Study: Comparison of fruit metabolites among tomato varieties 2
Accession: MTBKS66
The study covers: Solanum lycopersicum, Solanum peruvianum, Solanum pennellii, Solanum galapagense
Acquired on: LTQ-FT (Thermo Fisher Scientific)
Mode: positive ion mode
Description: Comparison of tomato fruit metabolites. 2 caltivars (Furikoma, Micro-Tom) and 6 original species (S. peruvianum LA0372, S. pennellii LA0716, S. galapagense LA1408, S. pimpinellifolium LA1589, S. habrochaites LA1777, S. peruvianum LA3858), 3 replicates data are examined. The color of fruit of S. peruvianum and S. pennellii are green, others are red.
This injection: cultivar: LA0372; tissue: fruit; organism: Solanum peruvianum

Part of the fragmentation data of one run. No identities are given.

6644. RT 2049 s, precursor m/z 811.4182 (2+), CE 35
**LARGE** 680.2361, 736.7516, 737.5093
**MEDIUM** 666.1440, 681.0201, 722.8120, 788.4826, 1165.5259
**SMALL** 793.6085, 1164.5754

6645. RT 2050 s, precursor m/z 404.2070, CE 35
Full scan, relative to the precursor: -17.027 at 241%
**LARGE** 310.2293, 373.2161, 386.8837, 395.3829
**MEDIUM** 195.1523, 292.3004, 318.1667, 344.7173, 359.3222, 378.9583

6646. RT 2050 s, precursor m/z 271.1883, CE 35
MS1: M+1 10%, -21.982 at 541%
**LARGE** 253.2276
**MEDIUM** 119.0872, 225.0765, 230.0114
**SMALL** 140.9746, 177.1745, 189.0530, 202.0718, 203.9161, 239.1647

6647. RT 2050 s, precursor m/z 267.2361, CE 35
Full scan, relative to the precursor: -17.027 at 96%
**LARGE** 240.0003, 249.2580, 258.1673
**MEDIUM** 203.0981, 204.1406, 221.0520, 225.0475, 239.0055
**SMALL** 167.1142, 202.0520

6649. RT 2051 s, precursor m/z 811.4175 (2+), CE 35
**LARGE** 680.5241, 736.7970
**MEDIUM** 666.5725, 679.8945, 737.5206, 788.5718, 793.7712, 1164.5881, 1165.5624
**SMALL** 722.7316

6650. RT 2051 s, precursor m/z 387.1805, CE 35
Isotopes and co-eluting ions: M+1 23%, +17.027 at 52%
**LARGE** 119.0380, 127.0720, 262.9877, 281.1515, 297.3536
**MEDIUM** 137.1229, 233.0798, 245.1772, 265.1141, 369.2337

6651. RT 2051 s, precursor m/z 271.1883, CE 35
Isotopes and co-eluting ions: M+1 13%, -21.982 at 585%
**LARGE** 253.3112
**MEDIUM** 147.1030, 161.0979, 167.2090, 207.9477, 225.2430, 241.9091
**SMALL** 139.1660, 170.9640, 254.1740

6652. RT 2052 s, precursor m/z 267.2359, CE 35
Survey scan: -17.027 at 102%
**LARGE** 249.2723, 258.2577
**MEDIUM** 121.0674, 203.2309, 222.2066, 223.1393, 239.0615, 240.0943
**SMALL** 146.9187, 203.9559

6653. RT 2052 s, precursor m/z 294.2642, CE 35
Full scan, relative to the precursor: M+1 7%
**LARGE** 249.0575
**SMALL** 173.1025

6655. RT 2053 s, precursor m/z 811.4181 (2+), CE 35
**LARGE** 680.4431, 736.7733
**MEDIUM** 666.1783, 722.8179, 737.4727, 788.5118, 1165.5050
**SMALL** 793.7643, 1164.5751, 1222.4912

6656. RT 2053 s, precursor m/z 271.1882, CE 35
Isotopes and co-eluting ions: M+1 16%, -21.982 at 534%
**LARGE** 227.0193, 253.1556
**MEDIUM** 102.0341, 127.0477, 129.0604, 178.9976, 243.2981
**SMALL** 81.1087, 139.0064, 197.0850

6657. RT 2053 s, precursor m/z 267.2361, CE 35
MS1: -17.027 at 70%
**LARGE** 249.1661
**MEDIUM** 239.1510, 240.0442, 250.0279, 258.1628
**SMALL** 120.8855, 202.1301, 203.1740, 204.0914, 258.7997

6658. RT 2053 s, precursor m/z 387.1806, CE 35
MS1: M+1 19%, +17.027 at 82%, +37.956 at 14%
**LARGE** 263.0684, 281.1230
**MEDIUM** 119.1555, 127.0769, 137.0583, 233.1720, 245.1057, 265.1725, 298.3724, 369.2134

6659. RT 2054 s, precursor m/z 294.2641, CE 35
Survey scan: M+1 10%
**LARGE** 249.0292

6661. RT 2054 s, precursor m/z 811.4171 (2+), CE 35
**LARGE** 680.3688, 736.9208
**MEDIUM** 666.4659, 722.7996, 788.3769, 1165.4791
**SMALL** 793.6296, 1066.4319, 1164.4211, 1222.5884

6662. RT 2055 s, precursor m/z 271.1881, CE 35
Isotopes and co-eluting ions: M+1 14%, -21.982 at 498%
**LARGE** 253.1404
**MEDIUM** 183.1987, 211.2559
**SMALL** 133.0340, 141.1511, 159.0310, 206.1193, 213.8224, 224.8432, 239.1664

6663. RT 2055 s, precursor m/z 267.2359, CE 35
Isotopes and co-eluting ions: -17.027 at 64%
**LARGE** 249.1815
**MEDIUM** 238.9841, 240.0061, 258.2092
**SMALL** 176.0690, 189.1447, 202.1480, 203.0279, 222.1008, 250.2196

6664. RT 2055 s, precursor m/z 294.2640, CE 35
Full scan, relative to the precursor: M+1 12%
**LARGE** 249.0737
**SMALL** 173.0110

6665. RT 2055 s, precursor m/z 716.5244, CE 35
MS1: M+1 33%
**LARGE** 575.4359

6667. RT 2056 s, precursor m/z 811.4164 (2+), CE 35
**LARGE** 680.4047, 737.0828
**MEDIUM** 666.1800, 723.0270, 736.4583, 788.2392, 789.0850, 793.5834, 1165.5056
**SMALL** 1164.4536

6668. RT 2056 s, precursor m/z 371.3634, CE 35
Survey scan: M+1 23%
**LARGE** 296.3365

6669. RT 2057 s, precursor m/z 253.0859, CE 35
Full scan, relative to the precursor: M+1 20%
**LARGE** 151.0170
**MEDIUM** 129.1612, 225.2242, 238.0946
**SMALL** 152.0010, 154.1492, 179.1290, 209.2198, 210.2345, 226.1026

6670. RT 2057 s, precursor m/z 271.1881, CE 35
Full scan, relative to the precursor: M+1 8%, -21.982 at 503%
**LARGE** 253.0260
**MEDIUM** 147.1254, 168.0285, 183.1947, 201.1220, 208.1203, 235.1962, 242.7919
**SMALL** 95.0114, 115.9528

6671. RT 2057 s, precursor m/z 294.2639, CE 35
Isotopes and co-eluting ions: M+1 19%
**LARGE** 249.1588
**SMALL** 173.1416

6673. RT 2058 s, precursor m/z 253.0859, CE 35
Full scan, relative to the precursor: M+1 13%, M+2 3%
**LARGE** 151.0923
**MEDIUM** 129.0437, 238.2398
**SMALL** 151.9891, 166.1261, 178.8881, 217.0268, 225.1110, 226.1446, 239.1971

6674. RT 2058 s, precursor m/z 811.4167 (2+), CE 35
**LARGE** 680.2441, 736.7527
**MEDIUM** 666.3961, 680.9943, 722.8375, 737.4852, 788.4688, 1165.5422
**SMALL** 793.7603, 1222.2139

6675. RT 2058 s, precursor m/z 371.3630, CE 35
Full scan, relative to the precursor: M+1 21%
**LARGE** 296.3422
**SMALL** 282.3185

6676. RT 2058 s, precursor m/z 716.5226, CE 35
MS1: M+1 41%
**LARGE** 575.3856

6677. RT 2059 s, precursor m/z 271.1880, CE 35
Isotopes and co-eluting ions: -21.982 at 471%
**LARGE** 253.1125
**MEDIUM** 146.8798
**SMALL** 109.0722, 167.1687, 221.1893, 225.9642, 228.2036, 234.9963, 241.9687, 243.2672

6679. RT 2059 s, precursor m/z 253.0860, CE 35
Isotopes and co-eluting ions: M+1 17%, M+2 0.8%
**LARGE** 151.0934
**MEDIUM** 238.1757
**SMALL** 103.0144, 152.1119, 179.2179, 182.1109, 185.1574, 196.9632, 225.0645, 239.1116

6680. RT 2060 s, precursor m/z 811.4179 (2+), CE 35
**LARGE** 680.2646, 736.9123
**MEDIUM** 666.3023, 680.9730, 723.2073, 788.3483, 1165.5256
**SMALL** 793.7049, 1066.4417, 1164.4635

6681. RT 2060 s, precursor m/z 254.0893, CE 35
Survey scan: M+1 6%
**LARGE** 151.1403, 152.0863
**MEDIUM** 239.2180
**SMALL** 129.1161, 153.1384, 170.2105, 186.2027, 198.2106, 208.1152, 211.9780

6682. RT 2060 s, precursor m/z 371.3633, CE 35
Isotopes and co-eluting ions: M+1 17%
**LARGE** 296.3396
**MEDIUM** 282.3413

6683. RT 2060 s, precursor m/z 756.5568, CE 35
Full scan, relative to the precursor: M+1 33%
**LARGE** 478.2486, 494.8172, 496.5940, 500.2713, 573.4652, 615.6125, 739.4545
**MEDIUM** 289.0696, 544.9781, 694.6292

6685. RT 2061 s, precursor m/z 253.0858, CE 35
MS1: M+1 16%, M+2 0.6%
**LARGE** 151.0294
**MEDIUM** 238.0565
**SMALL** 169.2201, 185.1070, 225.1295, 239.0328

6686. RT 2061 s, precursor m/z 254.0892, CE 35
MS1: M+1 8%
**LARGE** 151.0282, 152.0186
**MEDIUM** 129.0772, 239.0077
**SMALL** 130.0940, 153.0367, 183.1683, 198.1730, 226.1680, 240.2498

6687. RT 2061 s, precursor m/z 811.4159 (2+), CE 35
**LARGE** 680.2379, 736.7570
**MEDIUM** 666.3925, 681.0154, 722.7916, 737.4957, 788.3000, 793.6388, 1165.4615
**SMALL** 1166.6062

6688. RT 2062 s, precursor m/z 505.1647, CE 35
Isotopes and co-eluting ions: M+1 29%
**LARGE** 253.1775
**MEDIUM** 372.3016, 445.2635, 487.3506
**SMALL** 264.3138, 417.0135, 434.7529, 460.4117, 465.2426, 477.1046

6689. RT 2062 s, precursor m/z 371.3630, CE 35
**LARGE** 296.3111
**MEDIUM** 282.3326

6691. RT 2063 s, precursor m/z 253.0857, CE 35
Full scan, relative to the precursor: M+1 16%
**LARGE** 151.0885
**MEDIUM** 151.9908, 225.1717, 238.0893
**SMALL** 91.1208, 102.9833, 129.0051, 167.1174, 185.0508, 239.1080

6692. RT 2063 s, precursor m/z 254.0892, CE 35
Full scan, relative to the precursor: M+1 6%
**LARGE** 151.0517, 152.0679
**MEDIUM** 226.1602, 239.0969
**SMALL** 107.0477, 129.1277, 152.9415, 198.1761, 211.9334, 240.0307

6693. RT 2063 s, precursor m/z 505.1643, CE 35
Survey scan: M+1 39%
**LARGE** 253.1972
**MEDIUM** 293.1682, 445.4748
**SMALL** 275.1084, 349.3297, 434.6959, 444.4729, 447.9262, 486.7178, 487.3729

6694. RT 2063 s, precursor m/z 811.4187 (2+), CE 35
**LARGE** 680.3748, 736.9683
**MEDIUM** 666.2686, 788.3167, 1165.5900
**SMALL** 722.8378, 788.9617, 794.0377, 1164.7520, 1222.5243

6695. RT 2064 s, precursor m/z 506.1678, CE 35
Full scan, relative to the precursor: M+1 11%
**LARGE** 253.0976, 254.0575
**MEDIUM** 432.7633, 451.2812, 488.1565
**SMALL** 327.1870, 366.6829, 394.8302, 470.1223, 475.3006

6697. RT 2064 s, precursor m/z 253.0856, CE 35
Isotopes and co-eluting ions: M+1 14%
**LARGE** 151.1195
**MEDIUM** 129.1298, 225.2292, 238.1072
**SMALL** 123.1151, 152.1979, 182.0779, 197.1049, 236.1470, 239.2128

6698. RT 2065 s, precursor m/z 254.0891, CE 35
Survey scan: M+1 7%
**LARGE** 151.1572, 152.1555
**MEDIUM** 239.1774
**SMALL** 130.0840, 153.1420, 170.1214, 180.1926, 198.1239, 211.1705, 240.2045

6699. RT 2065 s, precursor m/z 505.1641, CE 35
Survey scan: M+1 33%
**LARGE** 253.3011, 487.1868
**MEDIUM** 264.7211, 376.8905, 392.2576, 403.9814, 445.0092, 459.1694, 487.8155, 496.9682

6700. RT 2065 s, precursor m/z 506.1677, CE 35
**LARGE** 253.1767, 254.0984
**SMALL** 183.9060, 280.3282, 361.7201, 381.3448, 431.1516, 442.8439, 487.3667, 488.4785

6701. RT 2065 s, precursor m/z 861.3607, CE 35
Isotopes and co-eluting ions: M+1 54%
**LARGE** 605.2794, 608.6194, 609.2858, 682.3239, 829.4138, 830.1288, 842.8221
**MEDIUM** 730.4632, 841.7306, 843.5640

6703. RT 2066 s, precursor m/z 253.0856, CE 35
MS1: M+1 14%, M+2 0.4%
**LARGE** 151.1022
**MEDIUM** 129.1161, 225.1708, 238.1842
**SMALL** 130.0411, 152.1156, 155.0006, 169.1778, 197.2109, 239.0623

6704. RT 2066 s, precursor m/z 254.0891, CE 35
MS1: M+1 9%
**LARGE** 151.0138, 152.1125
**MEDIUM** 198.1046, 225.9755, 239.1785, 240.2411
**SMALL** 130.0850, 156.1369, 170.0164, 179.0121

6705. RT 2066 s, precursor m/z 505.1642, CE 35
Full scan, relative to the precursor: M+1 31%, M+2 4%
**LARGE** 253.1461
**MEDIUM** 251.7156, 379.8580, 420.2643, 455.4336, 475.2215, 487.4873
**SMALL** 343.0687, 356.7072, 482.4478

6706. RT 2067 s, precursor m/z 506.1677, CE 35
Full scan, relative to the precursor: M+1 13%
**LARGE** 253.1068, 254.2023
**SMALL** 488.2965

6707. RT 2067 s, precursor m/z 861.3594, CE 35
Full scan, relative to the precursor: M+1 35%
**LARGE** 829.3174, 830.0239, 843.4868
**MEDIUM** 337.3098, 666.4533, 671.2904, 813.1671, 821.3199, 841.7080, 842.8218

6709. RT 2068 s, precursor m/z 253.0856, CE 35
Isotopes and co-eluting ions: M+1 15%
**LARGE** 151.1345
**MEDIUM** 129.0826, 225.0897, 238.1246
**SMALL** 103.0813, 167.2180, 197.0635, 211.1332, 239.1201

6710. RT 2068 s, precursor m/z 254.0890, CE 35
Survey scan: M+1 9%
**LARGE** 151.0838, 152.1457
**MEDIUM** 130.1708, 226.2274, 239.1375
**SMALL** 78.0009, 118.0117, 153.0870, 154.0679, 183.0644

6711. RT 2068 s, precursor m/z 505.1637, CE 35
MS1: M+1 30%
**LARGE** 443.6588, 459.2978, 487.7192
**MEDIUM** 184.9710, 205.0899, 444.8954, 460.3266, 469.4869, 485.1604, 486.9553

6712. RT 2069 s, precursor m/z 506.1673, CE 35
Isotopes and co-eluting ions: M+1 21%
**LARGE** 253.0855, 254.1787
**SMALL** 355.3380, 444.2973, 445.4766, 460.5463, 487.3100, 488.4139

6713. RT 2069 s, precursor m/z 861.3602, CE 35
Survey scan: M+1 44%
**LARGE** 829.5229
**MEDIUM** 341.0999, 585.1940, 609.0087, 667.5657, 793.2469, 821.5424, 833.9579, 838.0615, 843.3180

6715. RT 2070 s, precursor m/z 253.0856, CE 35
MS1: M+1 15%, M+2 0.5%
**LARGE** 151.1157
**MEDIUM** 129.0903, 225.1560, 238.0589
**SMALL** 141.1339, 167.2124, 182.2283, 185.1500, 226.1301, 238.9332

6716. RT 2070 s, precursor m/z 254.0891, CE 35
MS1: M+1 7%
**LARGE** 151.0770, 152.0719
**MEDIUM** 153.1879, 226.1857, 239.1713
**SMALL** 129.1047, 130.0611, 186.0465, 237.9748, 240.0298

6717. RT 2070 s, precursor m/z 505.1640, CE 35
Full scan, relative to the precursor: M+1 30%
**LARGE** 253.0279, 363.2892, 445.3111
**MEDIUM** 184.0129, 355.3126, 367.2383, 392.2480, 444.2727, 460.4902, 487.3445

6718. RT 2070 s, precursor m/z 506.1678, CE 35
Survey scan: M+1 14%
**LARGE** 253.1345, 254.1173
**SMALL** 350.1736, 380.8051, 423.8005, 462.1129, 488.0667

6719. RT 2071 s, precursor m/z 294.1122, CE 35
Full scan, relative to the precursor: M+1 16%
**LARGE** 249.0587
**MEDIUM** 253.2002, 273.0069, 276.2924
**SMALL** 147.9459, 151.1521, 194.1198, 221.2292, 236.9559, 277.2469

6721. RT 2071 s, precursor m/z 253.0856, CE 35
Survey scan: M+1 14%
**LARGE** 151.0866
**MEDIUM** 238.1789
**SMALL** 129.0873, 151.8119, 179.1129, 182.9156, 197.1439, 225.1563, 239.0393

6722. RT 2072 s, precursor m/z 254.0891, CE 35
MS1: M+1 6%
**LARGE** 151.0369, 152.0898
**MEDIUM** 129.9316, 167.1461, 198.2406, 226.0622, 239.1296
**SMALL** 129.0423, 142.9514, 197.1649

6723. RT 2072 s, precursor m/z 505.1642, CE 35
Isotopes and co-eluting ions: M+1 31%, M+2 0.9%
**LARGE** 252.9974, 431.9319, 445.4646, 466.4881, 486.6766
**MEDIUM** 220.1414, 261.2433, 428.9960, 477.4254, 487.4010

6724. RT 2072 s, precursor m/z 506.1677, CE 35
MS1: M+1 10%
**LARGE** 253.1498, 254.1227
**MEDIUM** 290.1573, 399.3221, 405.2832, 429.4413, 432.8418, 487.3019
**SMALL** 272.2833, 477.2993

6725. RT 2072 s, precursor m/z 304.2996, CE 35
**LARGE** 212.2619
**MEDIUM** 91.0633

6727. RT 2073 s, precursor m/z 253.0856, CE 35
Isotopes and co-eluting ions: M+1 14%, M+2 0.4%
**LARGE** 151.1126
**MEDIUM** 238.1290
**SMALL** 103.0134, 129.0551, 152.1158, 169.1846, 239.2036

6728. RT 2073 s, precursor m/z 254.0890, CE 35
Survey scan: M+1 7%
**LARGE** 151.1191, 152.1421
**MEDIUM** 129.1081, 153.0954, 198.0638, 226.2490, 239.2075
**SMALL** 104.1149, 130.0896, 186.2013

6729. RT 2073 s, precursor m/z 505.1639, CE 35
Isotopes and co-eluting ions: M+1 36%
**LARGE** 253.0867
**MEDIUM** 243.2050, 245.2107, 355.1015, 434.3260, 444.7139, 486.6982
**SMALL** 273.1800, 353.2775, 487.4812

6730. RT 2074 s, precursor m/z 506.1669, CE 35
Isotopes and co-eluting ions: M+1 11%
**LARGE** 253.1702, 254.1082, 489.0952
**MEDIUM** 357.1605, 447.9833, 460.1039, 462.4584, 486.4767, 487.8218, 490.8909

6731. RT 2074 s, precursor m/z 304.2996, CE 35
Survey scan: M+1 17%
**LARGE** 212.2099
**MEDIUM** 91.1030

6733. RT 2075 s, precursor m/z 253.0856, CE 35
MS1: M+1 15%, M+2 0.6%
**LARGE** 151.1457
**MEDIUM** 238.2770
**SMALL** 79.0932, 129.0865, 152.1722, 185.1806, 197.0784, 198.2201, 239.1059

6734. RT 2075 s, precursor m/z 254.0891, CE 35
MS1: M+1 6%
**LARGE** 151.0198, 152.0463
**MEDIUM** 239.2211
**SMALL** 129.1357, 130.1163, 167.0058, 170.0251, 197.1765, 226.2434, 239.9366

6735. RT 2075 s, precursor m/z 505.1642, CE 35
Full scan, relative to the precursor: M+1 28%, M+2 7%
**LARGE** 253.2879
**MEDIUM** 445.3082, 487.1984
**SMALL** 183.8957, 297.1194, 375.3257, 402.0233, 419.1892, 477.2800, 488.3275

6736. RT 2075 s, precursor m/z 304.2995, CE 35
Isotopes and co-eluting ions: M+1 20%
**LARGE** 212.2585
**MEDIUM** 91.1537

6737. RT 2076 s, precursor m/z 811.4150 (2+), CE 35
**LARGE** 680.2341, 736.7761
**MEDIUM** 666.3797, 681.0037, 722.9741, 737.5734, 788.5982, 1164.4258, 1165.5901
**SMALL** 1066.5377

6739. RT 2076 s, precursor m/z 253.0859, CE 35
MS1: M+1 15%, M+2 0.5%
**LARGE** 151.1021
**MEDIUM** 129.0779, 238.1751
**SMALL** 151.8616, 167.2100, 179.1326, 180.0445, 185.0384, 225.0887

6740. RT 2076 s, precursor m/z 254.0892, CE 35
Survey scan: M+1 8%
**LARGE** 151.0202, 151.9949
**MEDIUM** 226.1249, 239.1050, 240.2675
**SMALL** 128.9774, 179.1290, 180.1714, 198.2425, 236.0565

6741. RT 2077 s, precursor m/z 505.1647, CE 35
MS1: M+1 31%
**LARGE** 253.2897
**MEDIUM** 391.7185, 413.3111, 423.6830, 434.2926, 437.4169, 445.5117, 458.8364, 485.1414, 486.9433

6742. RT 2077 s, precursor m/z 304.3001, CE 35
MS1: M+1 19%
**LARGE** 212.2032
**MEDIUM** 91.0569

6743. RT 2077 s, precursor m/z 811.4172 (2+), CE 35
**LARGE** 680.2607, 736.9444
**MEDIUM** 666.2474, 680.8786, 722.8394, 788.2874, 1165.5420
**SMALL** 789.0200, 793.6397, 1066.5228

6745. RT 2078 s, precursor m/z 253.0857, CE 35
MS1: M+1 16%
**LARGE** 151.0731
**MEDIUM** 238.0792
**SMALL** 107.1255, 129.0698, 179.1709, 206.9958, 210.0370, 225.1753, 237.0139, 239.0497

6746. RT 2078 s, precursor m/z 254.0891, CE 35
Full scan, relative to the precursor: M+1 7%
**LARGE** 151.1093, 152.0815
**MEDIUM** 198.1760, 226.2004, 239.1215
**SMALL** 140.8693, 166.2092, 183.1605, 186.2408, 197.1599

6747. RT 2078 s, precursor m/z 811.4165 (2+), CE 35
**LARGE** 680.2230, 736.7953
**MEDIUM** 666.2486, 681.0298, 722.8113, 737.4444, 788.5859, 794.0948, 1165.5317, 1222.4834

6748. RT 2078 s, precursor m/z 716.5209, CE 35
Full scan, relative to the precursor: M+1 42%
**LARGE** 575.4163

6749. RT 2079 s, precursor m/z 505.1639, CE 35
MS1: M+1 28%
**LARGE** 253.1029, 291.3371, 333.4148, 422.4645, 433.9622, 444.3264, 459.4151, 471.2749, 486.4772, 487.5112

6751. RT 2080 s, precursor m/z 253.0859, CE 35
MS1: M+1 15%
**LARGE** 151.0438
**MEDIUM** 129.1275, 238.0064
**SMALL** 142.0005, 182.2079, 185.1803, 197.2325, 225.0990, 226.2032, 239.2423

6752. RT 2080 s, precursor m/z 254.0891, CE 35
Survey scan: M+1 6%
**LARGE** 151.0860, 152.0478, 239.1905
**MEDIUM** 128.9514, 130.1153, 240.1399
**SMALL** 133.8673, 180.1640, 197.9798, 226.1090

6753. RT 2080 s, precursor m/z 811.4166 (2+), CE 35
**LARGE** 680.3622, 736.9758
**MEDIUM** 666.2397, 722.7966, 736.3549, 788.3314, 1165.5439
**SMALL** 788.9871, 1164.6257, 1222.5503

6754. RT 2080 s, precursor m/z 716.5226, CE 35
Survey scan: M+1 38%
**LARGE** 575.4475

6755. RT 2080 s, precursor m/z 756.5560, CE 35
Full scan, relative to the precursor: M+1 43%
**LARGE** 435.9424, 496.3969, 500.4101
**MEDIUM** 478.5089, 552.3721, 600.0957, 615.7412, 678.4114, 738.3477, 738.9685

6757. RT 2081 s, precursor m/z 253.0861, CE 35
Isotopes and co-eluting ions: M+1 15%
**LARGE** 151.0173
**MEDIUM** 225.1374, 237.9851
**SMALL** 103.1303, 122.9764, 152.0884, 167.1965, 190.1181, 197.0002, 239.1924

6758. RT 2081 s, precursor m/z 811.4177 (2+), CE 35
**LARGE** 680.2733, 736.7924
**MEDIUM** 666.3563, 681.0278, 722.8226, 737.4725, 788.5556, 1165.5081
**SMALL** 794.1401, 1164.5574

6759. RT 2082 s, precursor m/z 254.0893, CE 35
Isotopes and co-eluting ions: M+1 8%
**LARGE** 151.1400, 152.1299
**MEDIUM** 226.2377, 239.2771
**SMALL** 129.1177, 130.1049, 153.0657, 180.2006, 185.1849, 208.0153

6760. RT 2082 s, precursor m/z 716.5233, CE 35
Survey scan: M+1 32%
**LARGE** 575.4178

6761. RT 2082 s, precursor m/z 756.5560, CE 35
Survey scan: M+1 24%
**LARGE** 478.4110, 500.1418, 740.2868
**MEDIUM** 243.2578, 440.4014, 496.3265, 615.3049, 682.3469, 709.0795, 734.3430

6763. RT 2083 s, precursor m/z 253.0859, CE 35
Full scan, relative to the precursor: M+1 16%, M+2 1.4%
**LARGE** 151.0309
**MEDIUM** 238.0834
**SMALL** 147.0568, 152.0124, 167.1814, 169.1119, 179.0028, 198.0399, 225.2772, 239.0582

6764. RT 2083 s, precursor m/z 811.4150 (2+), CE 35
**LARGE** 680.1852, 736.7933
**MEDIUM** 666.3278, 680.8879, 722.9525, 737.4681, 788.5652, 1165.5349
**SMALL** 1164.4956, 1166.5110

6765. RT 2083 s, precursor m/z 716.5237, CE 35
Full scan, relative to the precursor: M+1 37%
**LARGE** 575.4046

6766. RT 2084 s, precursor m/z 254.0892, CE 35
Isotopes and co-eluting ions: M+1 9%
**LARGE** 151.0355, 152.0432
**MEDIUM** 129.1687, 130.1170, 226.0704, 236.0715, 239.1307, 240.1365
**SMALL** 166.9673, 186.2217

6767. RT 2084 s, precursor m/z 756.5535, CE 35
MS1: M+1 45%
**LARGE** 478.4652, 500.4000
**MEDIUM** 308.7174, 455.4898, 494.4999, 566.8292, 575.6563, 615.2031, 665.9783, 710.4268

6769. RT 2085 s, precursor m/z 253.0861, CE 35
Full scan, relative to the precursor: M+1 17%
**LARGE** 151.0642
**MEDIUM** 238.1004
**SMALL** 102.9398, 129.0853, 152.0956, 197.0739, 207.2535, 225.2406

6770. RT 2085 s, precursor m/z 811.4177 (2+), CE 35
**LARGE** 680.2451, 736.7152, 737.4897
**MEDIUM** 666.3064, 681.0070, 722.8449, 788.5142, 794.0116, 1165.4636
**SMALL** 1222.5720

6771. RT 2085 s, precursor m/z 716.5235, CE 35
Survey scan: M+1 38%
**LARGE** 575.4467

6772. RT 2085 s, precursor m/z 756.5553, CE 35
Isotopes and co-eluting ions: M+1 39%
**LARGE** 478.5347, 500.3798, 553.7849
**MEDIUM** 457.3463, 514.5924, 518.2523, 532.1144, 570.3637, 710.1236, 738.2374

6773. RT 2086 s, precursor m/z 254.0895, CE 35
**LARGE** 151.0637, 152.1393
**MEDIUM** 153.1236, 239.0613
**SMALL** 168.1955, 209.1297, 212.7508, 226.1069, 236.1855, 240.2422

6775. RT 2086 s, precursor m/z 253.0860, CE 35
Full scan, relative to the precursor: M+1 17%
**LARGE** 151.0667
**MEDIUM** 197.1389
**SMALL** 129.1616, 152.1174, 155.0259, 179.0707, 225.1916, 237.9652, 238.9148

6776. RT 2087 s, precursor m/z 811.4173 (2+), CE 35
**LARGE** 680.2733, 736.7734
**MEDIUM** 666.2191, 680.8936, 722.8690, 737.5165, 788.5219, 793.6325, 1165.5303
**SMALL** 1164.4600

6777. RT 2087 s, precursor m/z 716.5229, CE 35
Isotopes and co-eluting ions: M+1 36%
**LARGE** 575.4481

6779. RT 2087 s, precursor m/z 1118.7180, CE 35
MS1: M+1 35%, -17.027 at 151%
**LARGE** 919.4581, 956.5200, 1005.3781
**MEDIUM** 485.1188, 530.1064, 681.3509, 795.8027, 1100.7267

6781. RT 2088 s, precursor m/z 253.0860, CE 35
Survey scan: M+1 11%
**LARGE** 151.0169
**MEDIUM** 128.9260
**SMALL** 151.8468, 167.2169, 185.0875, 197.1811, 210.1865, 225.1822, 238.1393, 239.1144

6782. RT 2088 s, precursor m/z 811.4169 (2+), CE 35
**LARGE** 680.2052, 736.7894
**MEDIUM** 666.1976, 680.9816, 722.7803, 737.4753, 788.4778, 793.7212, 1165.5426
**SMALL** 1222.5774

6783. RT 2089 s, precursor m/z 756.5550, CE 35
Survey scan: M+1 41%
**LARGE** 478.4869, 500.2522, 562.8474, 672.9028, 710.1637, 738.2727
**MEDIUM** 477.7433, 496.3800, 573.3167, 609.6973

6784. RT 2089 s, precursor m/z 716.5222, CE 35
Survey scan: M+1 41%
**LARGE** 575.4078

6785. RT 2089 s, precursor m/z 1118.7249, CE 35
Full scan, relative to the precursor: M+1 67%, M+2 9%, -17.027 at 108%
**LARGE** 624.3704
**MEDIUM** 561.6594, 609.2864, 610.0118, 979.9537
**SMALL** 1060.6670
